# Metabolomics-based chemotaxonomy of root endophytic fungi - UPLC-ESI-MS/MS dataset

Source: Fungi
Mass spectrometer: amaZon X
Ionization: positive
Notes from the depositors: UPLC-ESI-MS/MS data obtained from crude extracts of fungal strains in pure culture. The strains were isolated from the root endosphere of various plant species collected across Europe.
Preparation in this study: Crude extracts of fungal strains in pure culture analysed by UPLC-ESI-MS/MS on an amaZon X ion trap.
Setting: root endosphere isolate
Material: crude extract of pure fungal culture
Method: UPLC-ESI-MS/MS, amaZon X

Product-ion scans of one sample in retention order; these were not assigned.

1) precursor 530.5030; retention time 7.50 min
- 512.1132;1000
- 291.9425;905
- 466.0893;747
- 513.1328;343
- 276.9418;328
- 320.9228;272
- 467.0600;223
- 292.9492;208
- 263.9271;198
- 243.9649;183
- 241.9189;159
- 289.8997;112
- 465.7774;91
- 246.0198;88

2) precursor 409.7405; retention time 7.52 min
- 364.0767;1000
- 378.1443;740
- 392.1338;644
- 336.0764;609
- 294.0914;409
- 365.1284;245
- 379.1135;179
- 202.8996;132
- 389.9454;104
- 337.0841;90
- 393.1258;87
- 322.0532;79
- 295.0636;71
- 350.1133;70

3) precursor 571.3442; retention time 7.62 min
- 555.9404;1000
- 556.8961;314
- 510.9373;262
- 538.9271;187
- 511.9276;112
- 540.8950;96
- 539.8959;84
- 557.9240;51
- 512.9086;26
- 523.9113;22
- 541.8932;21

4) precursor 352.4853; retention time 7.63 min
- 334.1857;1000
- 310.1715;400
- 292.1788;339
- 335.1381;313
- 275.1302;239
- 282.1707;155
- 293.1286;134
- 296.0945;79
- 205.1058;72
- 237.0597;64
- 268.1457;50
- 254.0981;50
- 109.0747;45
- 311.1883;43

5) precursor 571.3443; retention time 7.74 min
- 555.9623;1000
- 553.0097;432
- 556.9213;315
- 510.9729;278
- 538.9630;211
- 553.9982;178
- 524.9603;124
- 511.9631;118
- 540.9025;94
- 539.9467;89
- 521.9418;74
- 520.9358;60
- 522.9131;58
- 557.9445;54

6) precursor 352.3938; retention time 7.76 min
- 334.1423;1000
- 310.1851;470
- 308.1882;397
- 333.1069;321
- 292.1620;291
- 273.1011;235
- 332.1335;222
- 275.1415;204
- 237.0493;202
- 225.0273;200
- 223.0204;188
- 293.1848;180
- 291.1254;179
- 282.0958;169

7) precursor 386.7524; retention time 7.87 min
- 366.1511;1000
- 367.1034;949
- 368.1177;328
- 349.1354;170
- 369.1058;154
- 355.0979;93
- 348.1210;93
- 255.0588;87
- 351.0888;77
- 273.0680;73
- 241.0940;68
- 237.0856;57
- 271.0614;56
- 350.1862;53

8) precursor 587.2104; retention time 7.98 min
- 330.8897;1000
- 554.9114;870
- 526.9366;620
- 555.8988;233
- 302.9256;202
- 527.9415;151
- 331.8623;111
- 522.9437;66
- 312.9457;48
- 284.9131;43
- 512.9297;31
- 303.9261;29
- 559.0348;29
- 269.8944;28

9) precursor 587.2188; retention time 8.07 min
- 330.8798;1000
- 554.9086;885
- 526.9131;619
- 555.9191;319
- 302.8820;228
- 331.9039;145
- 527.9063;124
- 313.8390;67
- 522.9010;63
- 558.9587;52
- 512.9227;49
- 303.9210;48
- 567.2097;41
- 269.8549;40

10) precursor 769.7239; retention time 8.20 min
- 751.5670;1000
- 367.1353;760
- 752.5325;452
- 385.0683;361
- 733.6787;256
- 349.0771;210
- 383.0640;167
- 338.0540;129
- 739.4767;125
- 253.0467;125
- 241.0294;117
- 351.1330;105
- 573.3364;103
- 268.9858;103

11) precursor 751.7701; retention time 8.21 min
- 733.4596;1000
- 367.0476;478
- 734.4811;389
- 257.0699;279
- 694.4287;236
- 383.1633;232
- 349.0201;230
- 239.0498;193
- 347.2497;166
- 384.0494;164
- 350.9858;158
- 716.7337;156
- 241.0400;144
- 259.0032;144

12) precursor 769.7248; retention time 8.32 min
- 751.4648;1000
- 367.0933;928
- 385.0710;347
- 349.0929;302
- 733.4561;270
- 752.4969;199
- 383.1234;139
- 259.0476;132
- 368.0736;120
- 243.0001;83
- 369.0436;80
- 351.1785;77
- 671.3527;75
- 739.5748;74

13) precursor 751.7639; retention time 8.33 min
- 733.4697;1000
- 367.0739;469
- 349.0900;260
- 734.4510;249
- 365.1289;236
- 715.4657;235
- 383.1042;184
- 385.1227;168
- 331.1185;142
- 731.4007;104
- 241.0772;97
- 255.0628;91
- 369.0725;87
- 351.1416;81

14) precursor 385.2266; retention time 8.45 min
- 367.0940;1000
- 366.1041;150
- 349.0471;148
- 365.1215;142
- 368.1038;138
- 223.0342;128
- 259.0738;112
- 241.0682;108
- 253.0595;106
- 255.0441;105
- 311.0313;101
- 271.0596;95
- 293.0929;95
- 309.1105;84

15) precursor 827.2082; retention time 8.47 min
- 425.0728;1000
- 436.9810;152
- 423.0767;139
- 411.0952;59
- 410.1384;54
- 422.0542;46
- 752.3699;41
- 808.2621;36
- 761.2226;33
- 807.1278;32
- 455.9977;29
- 400.2110;29
- 808.5074;28
- 426.0233;28

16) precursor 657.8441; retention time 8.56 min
- 640.3431;1000
- 639.3459;708
- 511.2211;483
- 426.0999;363
- 232.0391;319
- 641.3359;281
- 622.3033;280
- 512.2031;233
- 398.1621;214
- 531.1545;190
- 375.1398;174
- 493.2215;169
- 357.1731;167
- 451.0716;134

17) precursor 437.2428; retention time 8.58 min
- 302.9526;1000
- 419.1361;208
- 303.9811;178
- 389.9817;142
- 408.0289;139
- 420.0945;122
- 409.1284;66
- 407.0174;65
- 406.1830;65
- 418.1728;61
- 402.3347;61
- 392.1674;57
- 331.0534;49
- 243.9155;47

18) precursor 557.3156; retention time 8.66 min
- 538.9851;1000
- 524.9747;429
- 525.9927;363
- 539.9265;341
- 526.9840;92
- 513.0305;62
- 511.0250;39
- 540.9866;34
- 514.0411;32

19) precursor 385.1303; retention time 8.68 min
- 367.0905;1000
- 366.1392;335
- 365.0815;335
- 368.1417;268
- 349.1016;204
- 241.0573;168
- 311.0232;159
- 255.0988;132
- 309.0023;109
- 293.0446;100
- 271.0615;97
- 350.1208;88
- 235.0522;82
- 275.0682;80

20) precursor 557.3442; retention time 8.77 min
- 538.9703;1000
- 524.9575;406
- 525.9784;406
- 539.9465;332
- 526.9662;93
- 512.9690;67
- 540.9776;54
- 523.9044;21

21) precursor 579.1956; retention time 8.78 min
- 547.9561;1000
- 548.9690;561
- 530.9470;182
- 560.9130;91
- 531.9258;66
- 549.9469;52
- 546.9907;47

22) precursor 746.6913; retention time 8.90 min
- 728.5448;1000
- 726.4778;755
- 727.3863;681
- 330.2024;542
- 710.5343;428
- 729.5250;372
- 726.1410;297
- 709.4324;220
- 701.3928;177
- 708.5096;161
- 699.4554;145
- 713.5728;141
- 700.1531;139
- 683.2998;125

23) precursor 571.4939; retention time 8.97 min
- 552.9522;1000
- 553.9419;385
- 538.9329;284
- 539.9370;207
- 540.9463;156
- 555.9191;121
- 554.9843;109
- 510.9048;45
- 556.9307;35
- 526.9567;23
- 541.9624;20
- 524.9363;20

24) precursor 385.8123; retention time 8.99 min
- 368.1520;1000
- 367.0981;909
- 349.0956;159
- 254.9751;113
- 241.0087;110
- 257.0782;99
- 366.0770;91
- 350.0892;78
- 253.0026;76
- 259.0476;76
- 239.0703;74
- 223.0084;65
- 235.0300;64
- 337.1198;63

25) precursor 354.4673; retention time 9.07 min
- 336.1638;1000
- 294.1808;442
- 337.1901;245
- 295.2322;85
- 312.1793;36

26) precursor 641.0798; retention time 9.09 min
- 624.2734;1000
- 596.3164;985
- 513.2565;679
- 622.3173;602
- 511.2454;379
- 495.1422;307
- 594.3259;302
- 597.2405;265
- 514.1515;246
- 493.1622;235
- 625.2149;186
- 409.1082;182
- 623.1987;179
- 494.1853;165

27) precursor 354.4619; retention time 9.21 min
- 336.1834;1000
- 294.1940;466
- 337.1777;202
- 295.2042;101
- 312.1962;60
- 277.1916;25

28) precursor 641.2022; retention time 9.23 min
- 489.3046;1000
- 445.2733;802
- 624.3187;620
- 444.1965;561
- 488.3204;493
- 621.4281;480
- 594.2997;331
- 622.3322;290
- 596.2710;261
- 533.4332;250
- 553.2623;238
- 446.2029;227
- 623.2628;209
- 356.2432;188

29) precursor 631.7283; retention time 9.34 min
- 614.3356;1000
- 613.3713;421
- 275.1464;410
- 232.0114;277
- 615.3038;248
- 400.0899;232
- 331.1383;173
- 485.2122;163
- 349.1393;135
- 214.0065;113
- 283.0347;109
- 596.2978;105
- 595.3479;72
- 377.0422;71

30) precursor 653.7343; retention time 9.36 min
- 608.3381;1000
- 636.3077;719
- 525.2436;658
- 507.2435;456
- 609.3550;382
- 637.3063;249
- 526.2659;248
- 610.3340;152
- 508.2531;136
- 506.2682;129
- 405.0279;94
- 527.2484;90
- 538.2436;80
- 638.2670;72

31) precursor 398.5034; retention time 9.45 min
- 338.2131;1000
- 380.2119;948
- 339.1832;246
- 381.1876;221
- 296.2785;110
- 128.0452;39
- 297.2110;24
- 368.1428;21

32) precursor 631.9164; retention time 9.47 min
- 614.3215;1000
- 613.2568;434
- 275.1630;347
- 615.2896;252
- 232.0105;202
- 485.2414;161
- 400.1133;159
- 398.1618;158
- 416.3361;153
- 612.2415;140
- 349.1474;115
- 596.4248;109
- 214.0305;106
- 331.2057;104

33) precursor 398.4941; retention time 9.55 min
- 338.2239;1000
- 380.1925;972
- 298.9913;478
- 381.2000;360
- 198.9742;304
- 339.2736;136
- 296.1509;73
- 378.2174;60
- 338.9672;46
- 352.1422;31
- 142.9844;30
- 269.1159;26
- 379.1709;25
- 122.9973;25

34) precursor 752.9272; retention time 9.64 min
- 735.4470;1000
- 733.4677;696
- 734.5052;684
- 349.1028;321
- 439.0414;273
- 715.4743;264
- 732.5487;264
- 315.1964;221
- 679.1791;214
- 367.1262;184
- 688.2331;154
- 421.0304;154
- 456.9993;154
- 314.2526;153

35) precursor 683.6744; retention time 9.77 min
- 314.2217;1000
- 352.1384;391
- 296.1852;257
- 370.1696;233
- 315.1763;184
- 666.7317;88
- 353.2708;63
- 310.1528;48
- 664.5135;40
- 297.2304;34
- 666.4809;30
- 369.0936;29
- 405.9327;27
- 415.1294;26

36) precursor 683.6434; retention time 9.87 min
- 314.2177;1000
- 296.1989;385
- 352.1583;335
- 370.1766;277
- 664.3625;256
- 666.6357;245
- 368.1499;240
- 636.3504;184
- 637.2940;156
- 369.0847;101
- 535.2355;94
- 553.3220;93
- 663.5386;82
- 315.1601;80

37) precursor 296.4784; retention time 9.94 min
- 276.9802;1000
- 125.0515;535
- 212.0218;431
- 171.0842;395
- 188.8654;332
- 209.0533;214
- 278.0855;161
- 236.2042;68
- 226.1034;42

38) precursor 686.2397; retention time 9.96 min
- 314.2117;1000
- 296.2163;320
- 315.2175;279
- 666.3569;105
- 668.3215;81
- 666.6649;66
- 297.1541;53
- 667.3007;43
- 641.4000;42
- 640.3782;41
- 354.1843;40
- 665.3668;35
- 372.0813;30
- 537.2504;28

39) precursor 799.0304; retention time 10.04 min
- 560.4489;1000
- 604.4747;477
- 648.5471;446
- 472.3350;431
- 516.3228;389
- 561.4490;316
- 605.5019;179
- 517.3610;140
- 649.5401;111
- 326.3056;93
- 473.2688;90
- 324.3168;67
- 780.6040;46
- 562.4512;41

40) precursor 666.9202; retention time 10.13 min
- 622.3561;1000
- 539.2350;833
- 650.3255;708
- 521.2089;441
- 472.3403;385
- 623.3418;365
- 540.2533;308
- 516.3721;229
- 520.2591;220
- 651.3627;206
- 522.2408;164
- 473.3154;133
- 517.3810;131
- 552.2544;91

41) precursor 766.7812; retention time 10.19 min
- 749.4474;1000
- 291.0770;282
- 750.4203;282
- 335.0616;153
- 747.4434;69
- 247.0959;60
- 309.0041;55
- 705.4551;47
- 661.3093;45
- 315.0744;43
- 397.1214;42
- 623.2130;38
- 748.4493;38
- 706.3583;37

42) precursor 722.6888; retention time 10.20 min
- 705.4080;1000
- 706.3362;241
- 291.1148;173
- 335.0271;121
- 661.3102;65
- 617.3201;63
- 579.2823;57
- 309.0560;56
- 704.9639;54
- 299.0475;41
- 397.0496;38
- 247.1418;35
- 317.0880;30
- 235.0322;30

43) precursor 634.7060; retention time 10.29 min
- 617.3338;1000
- 521.1431;219
- 618.3034;199
- 336.0575;137
- 549.1996;105
- 335.0665;103
- 291.0680;100
- 307.9722;92
- 421.0254;91
- 491.1129;79
- 529.1836;67
- 337.0120;63
- 522.1666;54
- 449.0796;54

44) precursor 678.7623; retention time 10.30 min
- 661.3464;1000
- 662.3446;240
- 291.1162;212
- 658.3597;143
- 617.3707;90
- 535.1429;76
- 573.2850;74
- 377.1860;60
- 660.4412;59
- 303.1335;56
- 335.1033;56
- 343.0515;41
- 659.4861;41
- 230.9904;39

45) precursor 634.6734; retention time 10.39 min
- 617.3077;1000
- 618.3122;215
- 336.0182;157
- 521.1656;152
- 291.1020;97
- 491.0880;89
- 335.0118;87
- 421.0359;83
- 449.0971;73
- 522.1896;48
- 529.1709;44
- 308.0233;43
- 247.1813;41
- 614.5435;39

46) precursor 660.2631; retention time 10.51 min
- 642.4020;1000
- 303.1606;801
- 232.0025;704
- 643.3836;544
- 644.3978;472
- 430.1567;394
- 641.3876;296
- 513.3300;260
- 282.9821;236
- 402.1604;210
- 213.9899;209
- 304.1801;181
- 428.0618;181
- 359.1622;179

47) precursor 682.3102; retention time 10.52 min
- 638.3639;1000
- 555.2838;999
- 666.3566;738
- 537.2788;450
- 636.3820;357
- 664.3781;334
- 536.2838;301
- 553.3135;227
- 407.0338;144
- 424.0912;118
- 535.1591;110
- 637.4160;108
- 451.1586;101
- 554.2930;83

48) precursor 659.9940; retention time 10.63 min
- 640.3753;1000
- 641.2889;393
- 642.3495;111
- 584.2996;36

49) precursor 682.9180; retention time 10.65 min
- 638.3695;1000
- 664.3526;883
- 555.2943;880
- 636.3277;843
- 666.3871;711
- 553.2546;560
- 537.2922;470
- 536.3296;430
- 637.3610;372
- 535.2208;365
- 639.3744;308
- 665.3653;303
- 556.2996;290
- 534.2916;271

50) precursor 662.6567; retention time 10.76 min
- 549.1851;1000
- 336.0188;934
- 449.0713;430
- 550.1865;203
- 336.9981;194
- 217.9866;133
- 353.9859;92
- 236.0388;65
- 338.0221;54
- 450.0459;50
- 551.1835;31
- 521.1468;21

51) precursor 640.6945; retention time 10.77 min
- 196.0554;1000
- 214.0146;476
- 527.1786;416
- 427.0891;165
- 612.3895;140
- 197.0466;123
- 528.2004;100
- 428.0400;65
- 186.0213;52
- 314.0599;51
- 399.0761;29
- 499.1469;28
- 279.0530;26
- 268.0812;23

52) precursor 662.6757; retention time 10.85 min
- 336.0061;1000
- 549.1828;924
- 449.0936;278
- 550.2185;245
- 337.0258;221
- 218.0239;145
- 354.0394;122
- 236.0029;65
- 450.0862;64
- 338.0006;35
- 196.0586;29
- 643.3792;29
- 218.9771;28
- 467.1264;27

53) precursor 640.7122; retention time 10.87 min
- 196.0370;1000
- 214.0479;535
- 527.1952;385
- 427.1187;237
- 528.2057;109
- 612.3175;106
- 197.1143;85
- 428.0932;55
- 513.2852;47
- 445.0458;42
- 186.0562;42
- 414.0456;31
- 315.0884;29
- 613.3245;29

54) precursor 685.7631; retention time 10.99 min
- 640.3324;1000
- 641.2966;264
- 196.0477;164
- 214.0652;58
- 527.1964;49
- 427.0768;37
- 612.4082;32
- 528.2192;28
- 428.1050;26
- 445.0634;23

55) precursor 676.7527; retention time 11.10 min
- 563.2319;1000
- 336.0147;962
- 350.0656;536
- 549.2201;461
- 463.1257;323
- 564.2496;218
- 337.0110;185
- 218.0047;175
- 449.0901;156
- 550.2195;128
- 351.0190;117
- 354.0005;90
- 232.0767;78
- 464.0644;60

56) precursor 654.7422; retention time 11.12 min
- 210.0258;1000
- 196.0420;996
- 214.0486;659
- 541.2403;419
- 527.1861;400
- 228.0449;358
- 626.3607;280
- 441.1272;221
- 427.0010;189
- 542.1947;151
- 210.9813;142
- 197.0250;99
- 200.0758;94
- 442.1075;83

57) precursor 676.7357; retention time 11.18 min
- 563.2452;1000
- 336.0235;990
- 350.0315;599
- 549.2089;450
- 463.1094;310
- 564.2496;246
- 337.0251;177
- 449.0983;149
- 217.9746;120
- 232.0486;108
- 351.0428;108
- 353.9946;104
- 550.2253;78
- 657.3380;48

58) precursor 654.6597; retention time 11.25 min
- 196.0428;1000
- 210.0663;930
- 214.0250;618
- 228.0470;378
- 527.1483;330
- 541.2466;326
- 441.1398;189
- 626.3416;179
- 542.2705;150
- 427.0767;145
- 211.0752;123
- 428.0789;77
- 627.3364;69
- 528.1469;58

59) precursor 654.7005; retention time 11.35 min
- 210.0813;1000
- 196.0527;768
- 214.0187;492
- 441.0966;338
- 541.2147;306
- 228.0046;282
- 527.1548;267
- 626.3244;145
- 427.1316;131
- 528.1698;89
- 196.9612;82
- 211.0284;81
- 314.0104;70
- 627.2661;68

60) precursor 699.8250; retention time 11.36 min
- 654.3621;1000
- 655.3307;239
- 210.0691;115
- 196.0455;58
- 214.0012;43
- 626.3917;31
- 541.2260;28
- 653.8016;25
- 441.1911;20

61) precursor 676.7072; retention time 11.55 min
- 563.2156;1000
- 336.0278;939
- 350.0460;513
- 549.2012;510
- 463.1135;308
- 564.1973;236
- 218.0063;204
- 337.0413;168
- 550.2042;145
- 354.0186;142
- 449.0732;133
- 232.0242;130
- 464.0836;81
- 368.0901;73

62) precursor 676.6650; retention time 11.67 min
- 336.0257;1000
- 563.2160;977
- 350.0530;502
- 549.2288;461
- 463.1034;316
- 564.1935;223
- 449.0645;168
- 354.0700;145
- 218.0511;134
- 337.0719;128
- 351.0220;109
- 368.0520;84
- 464.1368;69
- 236.0061;67

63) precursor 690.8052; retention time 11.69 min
- 350.0290;1000
- 563.2429;875
- 336.0494;555
- 577.2773;511
- 463.1252;293
- 351.0337;238
- 564.2151;228
- 232.0041;127
- 477.1202;114
- 578.2502;105
- 218.0436;78
- 464.1019;74
- 368.0221;70
- 337.0310;52

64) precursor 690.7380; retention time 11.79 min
- 350.0482;1000
- 563.2184;946
- 336.0387;551
- 577.2233;469
- 463.1080;290
- 232.0255;190
- 351.0581;178
- 564.2728;154
- 368.0521;131
- 477.1338;128
- 578.2046;111
- 217.9713;104
- 337.0320;88
- 354.0591;65

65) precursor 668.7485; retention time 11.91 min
- 210.0397;1000
- 228.0529;393
- 541.2358;316
- 441.1082;215
- 196.0224;193
- 214.0811;149
- 640.3424;100
- 555.1929;99
- 210.9824;80
- 542.1710;57
- 455.1487;51
- 200.0516;47
- 442.0993;44
- 459.0215;38

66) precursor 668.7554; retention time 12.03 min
- 210.0441;1000
- 541.2099;357
- 228.0597;323
- 196.0248;265
- 441.0716;228
- 640.3610;150
- 214.0282;138
- 555.1943;117
- 542.2224;102
- 455.0987;73
- 211.1129;67
- 456.1346;61
- 641.3766;57
- 200.0667;45

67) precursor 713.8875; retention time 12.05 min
- 668.3901;1000
- 669.3592;239
- 696.5264;157
- 210.0417;153
- 640.3953;83
- 678.5838;53
- 228.0747;51
- 541.2157;39
- 441.1311;30
- 211.0901;29
- 296.1744;27
- 214.0797;21
- 648.5397;21

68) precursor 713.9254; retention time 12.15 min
- 668.3595;1000
- 669.3771;251
- 210.0592;213
- 228.0430;52
- 455.1269;48
- 696.4503;40
- 441.0722;33
- 541.1566;29
- 640.3501;27
- 214.0816;25
- 667.8725;21

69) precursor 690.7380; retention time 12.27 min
- 350.0161;1000
- 563.2540;842
- 336.0183;479
- 577.2399;433
- 463.0913;234
- 232.0390;212
- 351.0663;193
- 564.2313;155
- 477.1160;126
- 337.0501;98
- 368.0646;79
- 578.2423;72
- 217.9820;54
- 565.2072;44

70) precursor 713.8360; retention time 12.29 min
- 668.3752;1000
- 669.3098;243
- 210.0612;168
- 228.0648;57
- 541.2006;46
- 640.4186;45
- 441.1419;28
- 696.5895;23
- 214.0796;22

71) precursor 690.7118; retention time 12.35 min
- 563.2292;1000
- 350.0687;961
- 577.2241;563
- 336.0387;550
- 463.1271;295
- 564.2051;255
- 351.0244;216
- 368.0041;157
- 232.0202;146
- 578.2675;137
- 477.1305;113
- 217.9772;104
- 337.0247;79
- 549.4556;48

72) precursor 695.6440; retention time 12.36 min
- 514.3927;1000
- 532.3912;607
- 515.3949;361
- 533.3716;236
- 516.3826;213
- 296.2151;164
- 517.4314;57
- 324.1319;47
- 676.4869;31
- 297.2093;26
- 440.2947;21

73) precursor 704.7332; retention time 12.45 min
- 350.0560;1000
- 577.2761;918
- 477.1635;268
- 578.2501;234
- 351.0175;188
- 232.0038;188
- 368.0471;115
- 478.1449;57
- 250.0761;50
- 364.0210;49
- 684.3804;45
- 591.2823;39
- 352.0828;36
- 579.2153;31

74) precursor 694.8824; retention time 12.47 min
- 514.3940;1000
- 532.3899;614
- 692.4864;514
- 515.3927;260
- 533.4532;237
- 551.4260;205
- 516.3907;153
- 682.4943;143
- 296.2296;126
- 650.4453;115
- 337.0198;109
- 351.0054;99
- 338.9384;96
- 324.1592;92

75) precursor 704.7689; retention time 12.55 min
- 350.0511;1000
- 577.2422;863
- 477.1795;308
- 578.2120;225
- 232.0079;220
- 351.0199;178
- 368.0456;122
- 364.0934;62
- 591.2729;55
- 478.1413;51
- 250.0350;41
- 351.9944;36
- 233.0410;35
- 210.0192;35

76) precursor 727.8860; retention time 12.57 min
- 682.3918;1000
- 683.3552;279
- 210.0739;207
- 555.2531;57
- 228.0416;54
- 455.1366;38
- 654.3671;27
- 456.1623;22
- 556.1503;21

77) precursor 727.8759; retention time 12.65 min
- 682.3796;1000
- 683.3639;254
- 210.0447;201
- 228.0415;73
- 555.2418;70
- 455.1315;61
- 211.1051;31
- 473.0579;24
- 456.1512;21

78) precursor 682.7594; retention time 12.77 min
- 210.0171;1000
- 555.2437;418
- 228.0157;358
- 455.1286;207
- 556.2061;171
- 200.0148;99
- 328.0164;76
- 211.1129;73
- 296.0788;64
- 663.6182;57
- 662.6782;45
- 654.3630;39
- 636.3214;36
- 664.5419;34

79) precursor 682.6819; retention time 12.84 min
- 210.0625;1000
- 228.0391;440
- 555.2852;293
- 296.2189;277
- 455.1453;266
- 676.3698;181
- 677.3488;150
- 662.5446;136
- 211.0498;97
- 654.3747;92
- 456.1502;81
- 678.3406;79
- 556.3247;76
- 663.3844;71

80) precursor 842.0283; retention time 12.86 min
- 713.4451;1000
- 731.4361;539
- 714.4253;490
- 365.0596;312
- 823.5034;245
- 732.4070;211
- 567.2215;185
- 439.0922;175
- 715.4161;169
- 793.5557;117
- 554.2645;111
- 499.1522;107
- 495.1148;93
- 824.5297;91

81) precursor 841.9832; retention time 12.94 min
- 713.4440;1000
- 714.4098;700
- 731.4039;517
- 823.5286;368
- 732.4142;319
- 567.2206;280
- 365.0701;261
- 824.4780;218
- 439.0428;211
- 839.7089;198
- 821.4645;187
- 715.4185;182
- 793.4950;153
- 791.5378;146

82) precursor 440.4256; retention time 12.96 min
- 422.2145;1000
- 423.2323;262
- 420.2166;139
- 338.1866;130
- 378.1943;85
- 296.1422;76
- 404.2713;66
- 421.2054;51
- 325.1920;41
- 314.2733;33
- 394.1979;32
- 392.2271;32
- 356.2692;31
- 380.3021;30

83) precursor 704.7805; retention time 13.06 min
- 350.0383;1000
- 577.2410;712
- 477.1238;230
- 231.9622;188
- 351.0168;154
- 684.6710;144
- 578.2340;131
- 367.9730;108
- 563.4696;93
- 369.1120;59
- 685.4018;55
- 615.3049;54
- 687.6411;53
- 591.3527;45

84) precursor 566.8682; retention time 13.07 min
- 387.1207;1000
- 341.1953;759
- 388.0680;322
- 342.1742;172
- 507.1478;79
- 386.1536;74
- 509.1371;46
- 359.1037;41
- 415.0285;37
- 417.0690;33
- 416.1186;31
- 435.0518;30
- 240.8749;30
- 386.6631;27

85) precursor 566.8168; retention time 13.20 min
- 387.0775;1000
- 341.1964;826
- 388.0520;304
- 342.1858;221
- 386.1206;85
- 507.1357;72
- 359.1212;58
- 509.1772;46
- 489.2643;45
- 415.0210;40
- 267.1682;37
- 550.2845;36
- 240.8581;31
- 548.4175;29

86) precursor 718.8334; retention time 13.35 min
- 591.3039;1000
- 364.0618;866
- 350.0374;351
- 592.2832;293
- 701.5039;253
- 575.4086;218
- 577.5262;202
- 491.1864;198
- 365.1150;198
- 576.4465;142
- 232.0471;115
- 477.1471;106
- 246.0821;89
- 351.0163;79

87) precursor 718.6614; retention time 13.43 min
- 591.2971;1000
- 364.0343;874
- 577.4911;562
- 575.3873;494
- 350.0757;390
- 701.4389;328
- 576.4709;301
- 699.4944;299
- 578.4372;229
- 592.2730;199
- 382.0512;197
- 418.9576;165
- 491.1867;130
- 246.0204;126

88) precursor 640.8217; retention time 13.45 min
- 283.1036;1000
- 620.4452;261
- 621.5197;254
- 622.4725;241
- 284.1477;196
- 623.4008;110
- 638.5289;103
- 311.2433;97
- 310.1154;96
- 196.0152;77
- 339.0449;76
- 296.2274;75
- 594.3755;71
- 427.0477;70

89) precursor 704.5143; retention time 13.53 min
- 686.6357;1000
- 687.6172;414
- 407.2137;398
- 577.2417;278
- 350.0104;255
- 409.2321;169
- 701.4337;114
- 408.1893;113
- 685.6755;101
- 684.6332;99
- 683.4081;92
- 578.2745;81
- 563.5009;81
- 685.3928;80

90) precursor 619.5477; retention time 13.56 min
- 309.1849;1000
- 599.4811;596
- 310.2033;524
- 600.4752;521
- 602.4083;278
- 601.5005;273
- 559.2422;202
- 601.2937;177
- 325.0768;169
- 307.1904;167
- 492.3276;165
- 573.3370;147
- 617.4089;144
- 603.2841;141

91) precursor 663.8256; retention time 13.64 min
- 368.2058;1000
- 645.3831;515
- 296.2332;433
- 549.2295;378
- 350.2419;254
- 336.0088;211
- 646.4136;202
- 332.2702;159
- 385.0578;154
- 367.1662;150
- 349.0722;138
- 369.2283;118
- 552.2538;100
- 627.3705;99
